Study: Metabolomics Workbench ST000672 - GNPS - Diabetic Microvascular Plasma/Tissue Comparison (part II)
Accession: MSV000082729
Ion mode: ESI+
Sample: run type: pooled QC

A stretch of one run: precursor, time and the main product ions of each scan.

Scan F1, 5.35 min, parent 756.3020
idx, m/z, Rel. Int. (%)
1, 446.973, 100
2, 756.296, 42
3, 460.951, 38
4, 268.977, 13
5, 551.088, 11
6, 184.073, 9
7, 520.942, 9
8, 491.042, 8
9, 252.983, 8
10, 509.045, 8
11, 577.059, 7
12, 102.129, 6
13, 520.962, 6
14, 619.144, 6
15, 491.027, 6
16, 739.258, 6
17, 383.126, 5
18, 448.988, 5
19, 739.223, 4
20, 185.076, 3
21, 475.010, 3
22, 491.006, 3

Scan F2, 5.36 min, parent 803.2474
idx, m/z, Rel. Int. (%)
1, 413.267, 100
2, 803.241, 42
3, 184.072, 13
4, 521.954, 5
5, 785.595, 3
6, 59.063, 3

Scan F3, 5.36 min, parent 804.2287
idx, m/z, Rel. Int. (%)
1, 804.234, 100
2, 580.956, 46
3, 184.073, 45
4, 520.954, 42
5, 413.262, 38
6, 414.273, 27
7, 326.964, 19
8, 594.942, 17
9, 268.979, 11
10, 252.982, 7
11, 270.993, 7
12, 582.972, 6
13, 786.597, 6
14, 536.942, 5
15, 621.484, 5
16, 643.030, 5
17, 522.968, 5
18, 594.915, 4
19, 625.074, 4
20, 312.991, 4
21, 625.013, 4
22, 727.176, 4

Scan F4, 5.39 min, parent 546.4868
idx, m/z, Rel. Int. (%)
1, 546.493, 100
2, 100.113, 92
3, 429.094, 61
4, 326.964, 38
5, 341.015, 29
6, 529.368, 20
7, 346.998, 14
8, 83.089, 8
9, 207.035, 8
10, 341.033, 5
11, 147.064, 5
12, 324.997, 4
13, 313.277, 4
14, 528.447, 4
15, 511.372, 4
16, 487.284, 4
17, 88.113, 4
18, 429.385, 4
19, 328.984, 3
20, 184.075, 3

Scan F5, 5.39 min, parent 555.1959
idx, m/z, Rel. Int. (%)
1, 555.197, 100
2, 374.102, 45
3, 358.072, 43
4, 357.068, 39
5, 373.098, 35
6, 356.072, 33
7, 372.101, 29
8, 387.967, 24
9, 448.118, 22
10, 282.054, 20
11, 433.992, 20
12, 283.052, 16
13, 447.972, 14
14, 344.027, 13
15, 432.085, 13
16, 268.998, 12
17, 225.061, 11
18, 386.971, 11
19, 284.053, 11
20, 207.030, 11
21, 209.031, 11
22, 208.032, 10

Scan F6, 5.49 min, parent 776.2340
idx, m/z, Rel. Int. (%)
1, 776.233, 100
2, 355.071, 52
3, 371.102, 50
4, 445.121, 29
5, 429.089, 28
6, 281.052, 24
7, 341.020, 22
8, 741.198, 21
9, 503.108, 20
10, 266.999, 10
11, 223.064, 8
12, 297.084, 8
13, 519.141, 6
14, 415.038, 4
15, 389.114, 3
16, 207.032, 3
17, 221.086, 2
18, 147.066, 2

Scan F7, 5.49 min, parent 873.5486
idx, m/z, Rel. Int. (%)
1, 613.522, 100
2, 873.540, 68
3, 788.536, 6
4, 813.500, 4
5, 786.599, 4
6, 327.300, 4
7, 100.113, 3

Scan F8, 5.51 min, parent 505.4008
idx, m/z, Rel. Int. (%)
1, 505.400, 100
2, 59.063, 30
3, 401.013, 4
4, 384.956, 4
5, 400.984, 2

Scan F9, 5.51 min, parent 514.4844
idx, m/z, Rel. Int. (%)
1, 88.114, 100
2, 514.491, 27
3, 454.412, 21
4, 268.973, 16
5, 380.296, 15
6, 380.285, 15
7, 380.308, 13
8, 379.273, 11
9, 329.191, 11
10, 328.211, 11
11, 454.373, 8
12, 367.334, 8
13, 100.121, 6
14, 83.086, 5
15, 100.114, 5

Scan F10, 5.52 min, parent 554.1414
idx, m/z, Rel. Int. (%)
1, 386.971, 100
2, 432.992, 67
3, 554.138, 51
4, 372.954, 41
5, 446.974, 30
6, 358.934, 9
7, 537.108, 7
8, 326.963, 6
9, 435.017, 4
10, 370.934, 3
11, 252.985, 3
12, 73.050, 3

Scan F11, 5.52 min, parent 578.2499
idx, m/z, Rel. Int. (%)
1, 326.967, 100
2, 501.163, 32
3, 328.986, 20
4, 386.972, 19
5, 578.252, 12
6, 344.974, 9
7, 346.994, 9
8, 431.095, 4
9, 561.228, 4

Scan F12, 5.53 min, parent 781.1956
idx, m/z, Rel. Int. (%)
1, 781.197, 100
2, 184.073, 86
3, 779.062, 8
4, 185.075, 7
5, 373.101, 5
6, 357.075, 4
7, 746.203, 4
8, 721.473, 3

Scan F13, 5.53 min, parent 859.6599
idx, m/z, Rel. Int. (%)
1, 859.655, 100
2, 413.268, 24
3, 469.330, 23
4, 184.075, 9
5, 283.014, 5
6, 577.512, 4
7, 801.589, 2
8, 599.494, 1

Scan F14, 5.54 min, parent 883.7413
idx, m/z, Rel. Int. (%)
1, 469.326, 100
2, 469.375, 20
3, 824.564, 19
4, 469.355, 16
5, 437.355, 15
6, 823.508, 15
7, 283.029, 13
8, 824.592, 11
9, 883.750, 10
10, 880.702, 10
11, 825.607, 10
12, 780.560, 7
13, 658.938, 7
14, 623.505, 6
15, 782.574, 5
16, 623.482, 4

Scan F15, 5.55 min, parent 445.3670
idx, m/z, Rel. Int. (%)
1, 428.384, 100
2, 185.117, 35
3, 427.360, 32
4, 186.122, 17
5, 139.109, 8
6, 307.290, 6
7, 289.282, 6
8, 428.311, 5
9, 175.111, 4
10, 123.082, 4

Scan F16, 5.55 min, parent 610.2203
idx, m/z, Rel. Int. (%)
1, 386.970, 100
2, 610.220, 19
3, 402.965, 17
4, 491.088, 12
5, 431.032, 9
6, 388.985, 6
7, 533.138, 4
8, 449.046, 3
9, 593.194, 3

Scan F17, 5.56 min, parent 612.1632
idx, m/z, Rel. Int. (%)
1, 388.967, 100
2, 387.971, 20
3, 404.966, 16
4, 355.070, 15
5, 281.053, 14
6, 493.085, 14
7, 386.972, 11
8, 433.031, 8
9, 535.102, 7
10, 372.946, 7
11, 595.143, 6
12, 223.064, 6
13, 297.082, 5
14, 451.043, 5
15, 475.004, 5
16, 390.988, 4
17, 409.003, 4
18, 595.186, 4
19, 207.035, 4
20, 446.956, 4

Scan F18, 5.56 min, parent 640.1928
idx, m/z, Rel. Int. (%)
1, 640.193, 100
2, 355.066, 89
3, 563.120, 80
4, 386.966, 80
5, 460.950, 70
6, 401.001, 66
7, 341.051, 61
8, 518.976, 35
9, 281.050, 34
10, 476.985, 33
11, 448.973, 30
12, 460.969, 27
13, 489.063, 25
14, 387.967, 25
15, 415.035, 23
16, 507.946, 23
17, 388.958, 20
18, 355.089, 19
19, 341.016, 19
20, 474.990, 17
21, 463.067, 16
22, 221.083, 15

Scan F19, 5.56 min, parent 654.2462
idx, m/z, Rel. Int. (%)
1, 654.249, 100
2, 386.973, 71
3, 402.964, 53
4, 400.990, 41
5, 461.059, 32
6, 637.304, 27
7, 577.156, 27
8, 503.084, 26
9, 475.073, 25
10, 326.970, 21
11, 489.049, 18
12, 401.030, 16
13, 403.043, 14
14, 386.932, 13
15, 489.080, 11
16, 460.929, 11
17, 475.048, 9
18, 637.214, 9
19, 460.950, 9
20, 443.038, 8
21, 581.238, 8
22, 563.148, 8

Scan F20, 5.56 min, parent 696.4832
idx, m/z, Rel. Int. (%)
1, 696.486, 100
2, 679.456, 99
3, 503.054, 52
4, 388.967, 50
5, 619.189, 48
6, 446.980, 38
7, 581.529, 17
8, 513.508, 16
9, 326.975, 16
10, 386.967, 16
11, 647.274, 15
12, 402.989, 14
13, 388.948, 14
14, 119.084, 13
15, 461.021, 12
16, 581.557, 12
17, 637.489, 11
18, 59.063, 11
19, 460.943, 9
20, 431.057, 9
21, 403.960, 9
22, 400.980, 9

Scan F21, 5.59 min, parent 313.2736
idx, m/z, Rel. Int. (%)
1, 149.023, 100
2, 91.056, 85
3, 313.274, 83
4, 205.088, 22
5, 184.122, 7
6, 296.196, 6
7, 221.163, 6
8, 65.037, 4
9, 57.074, 4
10, 268.989, 3

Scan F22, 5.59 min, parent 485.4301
idx, m/z, Rel. Int. (%)
1, 485.433, 100
2, 59.063, 28
3, 175.028, 6
4, 398.272, 2
5, 88.109, 1

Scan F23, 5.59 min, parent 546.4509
idx, m/z, Rel. Int. (%)
1, 326.967, 100
2, 546.445, 77
3, 268.983, 52
4, 100.113, 38
5, 487.284, 25
6, 399.117, 24
7, 357.070, 23
8, 286.980, 13
9, 344.974, 13
10, 441.162, 9
11, 313.280, 8
12, 459.188, 7
13, 347.009, 6
14, 146.984, 5
15, 427.339, 5
16, 287.000, 4
17, 270.983, 4
18, 104.111, 3

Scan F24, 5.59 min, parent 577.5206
idx, m/z, Rel. Int. (%)
1, 577.520, 100
2, 326.967, 11
3, 327.963, 10
4, 450.093, 6
5, 328.982, 5
6, 542.462, 3
7, 519.321, 3
8, 413.292, 3
9, 102.126, 3
10, 59.063, 3
11, 329.989, 3
12, 239.238, 2
13, 390.041, 2
14, 344.979, 2
15, 227.197, 1
16, 71.083, 1
17, 265.250, 1

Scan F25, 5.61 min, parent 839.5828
idx, m/z, Rel. Int. (%)
1, 781.559, 100
2, 579.535, 64
3, 184.074, 15
4, 449.362, 10
5, 822.562, 8
6, 780.568, 6

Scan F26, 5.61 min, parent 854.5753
idx, m/z, Rel. Int. (%)
1, 854.572, 100
2, 577.520, 22
3, 184.073, 13
4, 837.547, 4
5, 391.286, 2
6, 851.833, 1
7, 836.594, 1

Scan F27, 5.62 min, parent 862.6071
idx, m/z, Rel. Int. (%)
1, 804.555, 100
2, 862.608, 24
3, 184.073, 12

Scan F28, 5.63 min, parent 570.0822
idx, m/z, Rel. Int. (%)
1, 460.957, 100
2, 553.331, 49
3, 446.934, 49
4, 446.958, 39
5, 553.046, 36
6, 570.087, 35
7, 506.977, 35
8, 432.927, 27
9, 492.998, 15
10, 390.991, 15
11, 552.347, 15
12, 432.898, 12
13, 496.260, 11
14, 497.277, 8
15, 389.967, 7
16, 386.975, 7
17, 377.007, 7
18, 507.967, 6
19, 492.978, 5
20, 386.992, 5

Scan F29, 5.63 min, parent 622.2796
idx, m/z, Rel. Int. (%)
1, 326.968, 100
2, 344.979, 44
3, 362.986, 24
4, 373.015, 20
5, 489.125, 19
6, 405.028, 16
7, 386.979, 15
8, 355.063, 12
9, 281.055, 9
10, 475.121, 8
11, 387.015, 7
12, 503.111, 7
13, 341.014, 5
14, 605.249, 5
15, 266.986, 5
16, 447.081, 5
17, 447.097, 5
18, 388.981, 4
19, 291.117, 4
20, 545.162, 3
21, 526.899, 3
22, 510.174, 3

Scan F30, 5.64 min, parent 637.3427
idx, m/z, Rel. Int. (%)
1, 637.343, 100
2, 353.188, 16
3, 431.176, 13
4, 229.098, 6
5, 297.126, 4
6, 323.178, 3
7, 173.036, 2
8, 285.161, 2
9, 267.151, 2
10, 215.145, 2
11, 367.202, 2
12, 281.134, 2
13, 311.139, 2
14, 83.052, 1
15, 223.055, 1
16, 375.110, 1
17, 385.217, 1
18, 293.125, 1
19, 267.112, 1
20, 215.083, 1
21, 241.066, 1
22, 337.195, 1

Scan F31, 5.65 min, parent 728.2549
idx, m/z, Rel. Int. (%)
1, 460.952, 100
2, 446.982, 62
3, 728.248, 44
4, 184.074, 32
5, 520.942, 30
6, 507.037, 21
7, 252.987, 19
8, 386.966, 19
9, 268.977, 17
10, 475.003, 16
11, 534.997, 14
12, 446.941, 13
13, 693.227, 13
14, 651.158, 12
15, 479.027, 10
16, 670.387, 9
17, 326.982, 9
18, 563.075, 8
19, 475.997, 8
20, 461.937, 8
21, 185.074, 7
22, 341.017, 7

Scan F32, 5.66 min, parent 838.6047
idx, m/z, Rel. Int. (%)
1, 780.556, 100
2, 838.594, 76
3, 184.074, 17
4, 753.527, 7

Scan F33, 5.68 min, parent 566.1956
idx, m/z, Rel. Int. (%)
1, 386.970, 100
2, 372.991, 18
3, 566.195, 17
4, 433.046, 8
5, 388.984, 5
6, 370.935, 5
7, 493.107, 4
8, 312.949, 4
9, 391.000, 3

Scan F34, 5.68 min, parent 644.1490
idx, m/z, Rel. Int. (%)
1, 644.157, 100
2, 460.958, 48
3, 446.946, 41
4, 446.977, 29
5, 492.992, 27
6, 580.954, 27
7, 386.972, 26
8, 432.922, 23
9, 522.998, 21
10, 460.984, 20
11, 254.979, 19
12, 567.085, 15
13, 520.952, 15
14, 459.268, 14
15, 329.027, 12
16, 312.980, 11
17, 387.068, 11
18, 506.967, 9
19, 281.050, 9
20, 525.002, 8
21, 522.958, 8
22, 627.074, 7

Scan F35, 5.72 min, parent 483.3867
idx, m/z, Rel. Int. (%)
1, 483.388, 100
2, 117.037, 22
3, 409.348, 11
4, 199.118, 3
5, 99.029, 3
6, 143.087, 2
7, 61.009, 2
8, 95.090, 1
9, 115.020, 1

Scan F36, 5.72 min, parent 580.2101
idx, m/z, Rel. Int. (%)
1, 400.987, 100
2, 328.964, 95
3, 580.214, 47
4, 326.962, 40
5, 386.970, 34
6, 327.970, 27
7, 414.988, 27
8, 503.126, 26
9, 563.188, 24
10, 415.007, 18
11, 461.086, 17
12, 373.022, 17
13, 433.087, 16
14, 330.973, 15
15, 459.065, 15
16, 348.991, 13
17, 419.030, 11
18, 388.980, 11
19, 384.945, 10
20, 372.978, 10
21, 346.979, 9
22, 417.016, 7

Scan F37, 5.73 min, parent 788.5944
idx, m/z, Rel. Int. (%)
1, 730.538, 100
2, 184.073, 75
3, 577.523, 31
4, 339.290, 16
5, 313.276, 13
6, 647.505, 6
7, 770.612, 4

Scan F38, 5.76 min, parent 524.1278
idx, m/z, Rel. Int. (%)
1, 386.964, 100
2, 372.992, 66
3, 524.132, 45
4, 400.988, 31
5, 312.992, 28
6, 326.970, 21
7, 312.950, 19
8, 372.946, 15
9, 374.998, 14
10, 461.023, 14
11, 374.981, 11
12, 447.052, 11
13, 506.351, 10
14, 388.978, 10
15, 300.927, 9
16, 184.075, 8
17, 267.034, 7
18, 401.016, 7
19, 384.968, 7
20, 370.944, 6
21, 328.983, 6
22, 461.950, 5

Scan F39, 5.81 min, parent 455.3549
idx, m/z, Rel. Int. (%)
1, 455.354, 100
2, 414.273, 34
3, 117.036, 30
4, 381.326, 20
5, 199.114, 11
6, 324.979, 10
7, 438.436, 5
8, 99.027, 4
9, 61.020, 3

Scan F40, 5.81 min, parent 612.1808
idx, m/z, Rel. Int. (%)
1, 446.973, 100
2, 612.181, 56
3, 432.995, 39
4, 386.969, 21
5, 460.952, 18
6, 493.052, 10
7, 372.955, 7
8, 595.147, 7
9, 355.071, 6
10, 281.053, 4
11, 491.039, 4
12, 448.986, 3
13, 371.103, 3
14, 73.048, 3

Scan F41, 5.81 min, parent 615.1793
idx, m/z, Rel. Int. (%)
1, 449.971, 100
2, 615.182, 86
3, 435.993, 35
4, 448.971, 28
5, 463.946, 21
6, 389.973, 12
7, 435.000, 12
8, 496.041, 9
9, 388.962, 8
10, 598.161, 7
11, 451.984, 7
12, 373.100, 7
13, 494.035, 7
14, 462.955, 7
15, 375.964, 7
16, 357.068, 6
17, 493.047, 6
18, 538.078, 6
19, 207.035, 5
20, 446.974, 5
21, 434.976, 4
22, 492.055, 4

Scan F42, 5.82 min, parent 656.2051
idx, m/z, Rel. Int. (%)
1, 446.974, 100
2, 460.951, 53
3, 355.070, 30
4, 476.990, 24
5, 463.005, 22
6, 448.978, 17
7, 577.112, 17
8, 579.129, 17
9, 591.392, 14
10, 579.106, 11
11, 462.968, 10
12, 400.986, 10
13, 386.968, 9
14, 221.084, 9
15, 252.980, 8
16, 503.032, 8
17, 461.003, 8
18, 326.969, 8
19, 491.044, 8
20, 506.986, 7
21, 266.999, 6
22, 577.150, 6

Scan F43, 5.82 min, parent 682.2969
idx, m/z, Rel. Int. (%)
1, 401.026, 100
2, 277.112, 84
3, 545.163, 82
4, 355.070, 74
5, 446.984, 72
6, 326.966, 71
7, 119.088, 56
8, 386.978, 56
9, 326.979, 54
10, 207.034, 52
11, 327.005, 50
12, 341.027, 50
13, 455.157, 45
14, 307.125, 44
15, 417.036, 43
16, 515.151, 40
17, 371.097, 40
18, 400.988, 38
19, 460.948, 35
20, 194.993, 34
21, 548.412, 33
22, 605.222, 31

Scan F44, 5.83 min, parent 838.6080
idx, m/z, Rel. Int. (%)
1, 780.556, 100
2, 838.609, 21
3, 184.074, 13

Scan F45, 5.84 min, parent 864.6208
idx, m/z, Rel. Int. (%)
1, 806.570, 100
2, 184.073, 24
3, 604.551, 4
4, 779.541, 4

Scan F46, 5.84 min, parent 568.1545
idx, m/z, Rel. Int. (%)
1, 386.968, 100
2, 388.969, 63
3, 432.998, 31
4, 521.965, 25
5, 372.950, 24
6, 447.024, 24
7, 460.998, 22
8, 400.987, 21
9, 568.162, 15
10, 521.948, 15
11, 359.052, 14
12, 387.969, 11
13, 520.940, 10
14, 461.027, 9
15, 343.013, 8
16, 568.152, 7
17, 463.040, 6
18, 447.000, 6
19, 372.937, 6
20, 370.938, 6
21, 491.064, 5

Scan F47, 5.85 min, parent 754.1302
idx, m/z, Rel. Int. (%)
1, 184.072, 100
2, 704.587, 59
3, 725.555, 55
4, 726.554, 34
5, 666.498, 17
6, 703.573, 16
7, 668.504, 13
8, 621.479, 12
9, 727.550, 10
10, 543.499, 9
11, 520.958, 9
12, 705.604, 7
13, 745.505, 5
14, 744.470, 5
15, 667.499, 5
16, 525.330, 5
17, 524.324, 5
18, 125.001, 4
19, 461.952, 4
20, 726.578, 4
21, 727.565, 4
22, 725.508, 4

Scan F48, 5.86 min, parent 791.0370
idx, m/z, Rel. Int. (%)
1, 780.553, 100
2, 184.072, 65
3, 369.352, 54
4, 791.039, 31
5, 703.577, 28
6, 778.530, 25
7, 784.576, 21
8, 779.536, 18
9, 756.558, 17
10, 404.393, 14
11, 619.476, 14
12, 783.564, 13
13, 743.468, 12
14, 703.542, 11
15, 781.543, 11
16, 595.486, 10
17, 782.562, 10
18, 779.562, 8
19, 649.534, 8
20, 595.443, 7
21, 782.572, 7
22, 719.462, 7

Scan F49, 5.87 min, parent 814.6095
idx, m/z, Rel. Int. (%)
1, 756.554, 100
2, 184.073, 15
3, 755.463, 3

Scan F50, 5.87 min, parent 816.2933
idx, m/z, Rel. Int. (%)
1, 758.560, 100
2, 757.562, 32
3, 184.073, 23
4, 802.536, 15
5, 520.952, 14
6, 603.534, 11
7, 816.302, 8
8, 460.948, 7
9, 780.556, 7
10, 756.553, 7
11, 627.542, 7
12, 326.964, 7
13, 756.478, 7
14, 506.972, 6
15, 804.570, 6
16, 647.488, 5
17, 611.101, 5
18, 534.988, 5
19, 757.496, 5
20, 446.932, 4
21, 580.967, 4
22, 252.982, 4

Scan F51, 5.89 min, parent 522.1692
idx, m/z, Rel. Int. (%)
1, 386.964, 100
2, 372.992, 86
3, 312.956, 53
4, 375.010, 43
5, 417.056, 26
6, 132.138, 25
7, 435.082, 21
8, 461.950, 19
9, 326.972, 18
10, 298.933, 12
11, 312.942, 10
12, 435.055, 9
13, 447.937, 8
14, 370.926, 7
15, 370.944, 5

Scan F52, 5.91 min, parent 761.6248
idx, m/z, Rel. Int. (%)
1, 703.574, 100
2, 184.074, 34
3, 478.330, 4
4, 524.313, 4

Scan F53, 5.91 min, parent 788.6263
idx, m/z, Rel. Int. (%)
1, 788.627, 100
2, 184.074, 21
3, 647.504, 18
4, 780.550, 15
5, 603.536, 2
6, 730.541, 1
7, 770.614, 1
8, 605.507, 1
9, 361.274, 1

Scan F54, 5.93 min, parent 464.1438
idx, m/z, Rel. Int. (%)
1, 447.120, 100
2, 343.017, 73
3, 431.089, 71
4, 464.145, 34
5, 341.020, 13
6, 342.018, 13
7, 326.984, 10
8, 147.066, 6
9, 73.049, 5
10, 207.033, 4
11, 209.029, 4

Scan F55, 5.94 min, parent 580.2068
idx, m/z, Rel. Int. (%)
1, 386.970, 100
2, 580.212, 23
3, 372.986, 21
4, 415.000, 13
5, 503.128, 12
6, 563.183, 6
7, 433.049, 5
8, 312.954, 4
9, 388.981, 4
10, 400.986, 3
11, 326.972, 3
12, 461.078, 3

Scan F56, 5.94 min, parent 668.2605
idx, m/z, Rel. Int. (%)
1, 386.970, 100
2, 402.965, 86
3, 668.263, 49
4, 489.074, 23
5, 549.126, 17
6, 447.027, 12
7, 404.982, 9
8, 460.954, 7
9, 446.977, 6
10, 465.040, 4
11, 591.182, 4
12, 507.093, 4
13, 651.235, 4
14, 489.099, 4
15, 422.978, 3

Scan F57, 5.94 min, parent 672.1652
idx, m/z, Rel. Int. (%)
1, 672.169, 100
2, 355.073, 56
3, 281.052, 33
4, 341.020, 15
5, 371.101, 14
6, 415.043, 13
7, 223.065, 11
8, 266.999, 8
9, 297.082, 7
10, 326.970, 7
11, 341.057, 6
12, 448.970, 6
13, 460.955, 5
14, 207.032, 5
15, 509.452, 4
16, 475.005, 4
17, 637.539, 4
18, 415.075, 4
19, 429.100, 4
20, 357.074, 4
21, 400.981, 3
22, 520.977, 3

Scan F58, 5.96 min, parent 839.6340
idx, m/z, Rel. Int. (%)
1, 781.559, 100
2, 184.073, 12
3, 780.558, 8

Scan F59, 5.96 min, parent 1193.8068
idx, m/z, Rel. Int. (%)
1, 1193.820, 100
2, 804.556, 61
3, 802.541, 61
4, 803.543, 32
5, 805.562, 20
6, 778.530, 20
7, 828.551, 15
8, 779.546, 8
9, 743.465, 8
10, 619.471, 7
11, 829.555, 7
12, 745.470, 6
13, 829.587, 4
14, 719.435, 3
15, 725.558, 3
16, 620.484, 3
17, 769.464, 3
18, 744.451, 3
19, 1190.004, 3
20, 621.490, 3
21, 720.466, 2
22, 502.325, 2

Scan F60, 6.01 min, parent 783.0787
idx, m/z, Rel. Int. (%)
1, 184.074, 100
2, 185.077, 15
3, 781.072, 6
4, 125.001, 6
